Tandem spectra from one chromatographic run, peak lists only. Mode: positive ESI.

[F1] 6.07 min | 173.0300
strong (>30%): 122.019 149.940 150.014
medium (5-30%): 90.903 99.003 131.930 132.003 148.977
weak (<5%): 97.008 150.975 167.951 173.030

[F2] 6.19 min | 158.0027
strong (>30%): 97.008 106.992 125.002
medium (5-30%): 78.997
weak (<5%): 55.935 102.091 111.968 114.972 115.964 117.959 128.951 129.979 146.961 148.018

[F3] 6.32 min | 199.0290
strong (>30%): 106.992 125.002 158.003
medium (5-30%): 97.008 114.971 128.951 176.013
weak (<5%): 74.097 78.997 129.979 146.961 148.018 158.961 181.115

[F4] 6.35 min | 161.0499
strong (>30%): 113.964 131.974 138.034
medium (5-30%): 72.937 84.960 90.948 114.966 132.969 132.977 149.985 150.979 161.050
weak (<5%): 56.943 117.980

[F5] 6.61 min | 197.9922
strong (>30%): 106.992 112.976 125.002 126.955 158.003
medium (5-30%): 97.008 123.966 129.979 133.950 144.966 151.960 156.966 174.987 176.013

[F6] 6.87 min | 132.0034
strong (>30%): 72.937 99.003 113.964 122.019
medium (5-30%): 71.930 88.004 89.940 90.948 97.008 107.950 108.958 125.961
weak (<5%): 87.004 90.903

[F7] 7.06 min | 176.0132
strong (>30%): 106.992 114.971 125.002 128.951 146.961
medium (5-30%): 55.935 88.968 97.008 125.961 135.945 153.956 158.003 166.029 176.013

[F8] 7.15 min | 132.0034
strong (>30%): 72.937 99.003 113.964 122.019
medium (5-30%): 71.930 90.948 97.008 107.950 108.958 125.961
weak (<5%): 87.004 88.004 89.940 90.903

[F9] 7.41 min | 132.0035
strong (>30%): 72.937 99.003 113.964 122.019
medium (5-30%): 71.930 88.004 89.940 90.948 97.008 107.950 108.958 125.961
weak (<5%): 86.097 90.903

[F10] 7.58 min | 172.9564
strong (>30%): 122.019 148.977 150.014
medium (5-30%): 90.903 99.003 107.950 125.961 130.966 131.929 132.004 149.941
weak (<5%): 84.960 89.940 149.961

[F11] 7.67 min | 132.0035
strong (>30%): 72.937 99.003 122.019
medium (5-30%): 90.948 97.008 107.950 108.958 113.964 125.961
weak (<5%): 71.930 80.993 88.004 89.940 90.903

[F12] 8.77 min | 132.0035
strong (>30%): 72.937 99.003 122.019
medium (5-30%): 90.948 97.008 107.950 108.958 113.964 125.961
weak (<5%): 71.929 86.096 88.004 88.023 90.903

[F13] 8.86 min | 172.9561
strong (>30%): 122.019 148.977 150.014
medium (5-30%): 90.903 99.003 107.950 125.961 130.966 132.004 149.940
weak (<5%): 84.960 89.940 131.930 149.960

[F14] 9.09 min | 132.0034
strong (>30%): 72.937 99.003 122.019
medium (5-30%): 90.948 97.008 107.950 108.958 113.964 125.961
weak (<5%): 71.929 80.993 86.096 88.004 89.940

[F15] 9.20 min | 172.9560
strong (>30%): 122.019 148.977 150.014
medium (5-30%): 90.903 99.003 107.950 125.961 130.966 132.003 149.940
weak (<5%): 84.960 89.940 131.929 149.961

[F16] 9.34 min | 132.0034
strong (>30%): 72.937 99.003 122.019
medium (5-30%): 90.948 97.008 113.964 125.961
weak (<5%): 71.929 86.096 88.004 89.940 90.903 107.950 108.958

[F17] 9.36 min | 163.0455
strong (>30%): 116.966 139.982 140.030
medium (5-30%): 80.945 84.960 140.982 163.046
weak (<5%): 98.956 102.970 113.964 115.970 138.034 138.986

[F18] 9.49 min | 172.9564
strong (>30%): 122.019 150.014
medium (5-30%): 99.003 125.961 130.966 132.003 148.977 149.940
weak (<5%): 84.960 89.940 90.903 107.950 131.930 149.960

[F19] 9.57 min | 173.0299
strong (>30%): 122.019 150.014
medium (5-30%): 90.903 99.003 125.961 130.966 131.930 132.003 148.977 149.940
weak (<5%): 84.960 89.940 107.950 149.961

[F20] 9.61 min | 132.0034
strong (>30%): 72.937 99.003 122.019
medium (5-30%): 90.948 97.008 107.950 113.964 125.961
weak (<5%): 71.929 86.096 88.004 89.940 90.903 108.958

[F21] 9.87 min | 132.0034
strong (>30%): 72.937 99.003 113.964 122.019
medium (5-30%): 62.929 87.004 88.004 88.023 89.002 90.948 97.008 98.007 108.958 125.961

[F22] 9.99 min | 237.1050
strong (>30%): 90.977 213.922 214.915 237.106
medium (5-30%): 53.994 55.935 76.084 112.069 121.869 134.904 160.890 169.932 172.978 186.920

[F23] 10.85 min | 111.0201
strong (>30%): 87.004 88.004 97.010
medium (5-30%): 89.002 96.010 98.007 106.015
weak (<5%): 107.852

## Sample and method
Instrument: Q Exactive
Method: Kinetex 2.6 um C18
Run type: blank
Study: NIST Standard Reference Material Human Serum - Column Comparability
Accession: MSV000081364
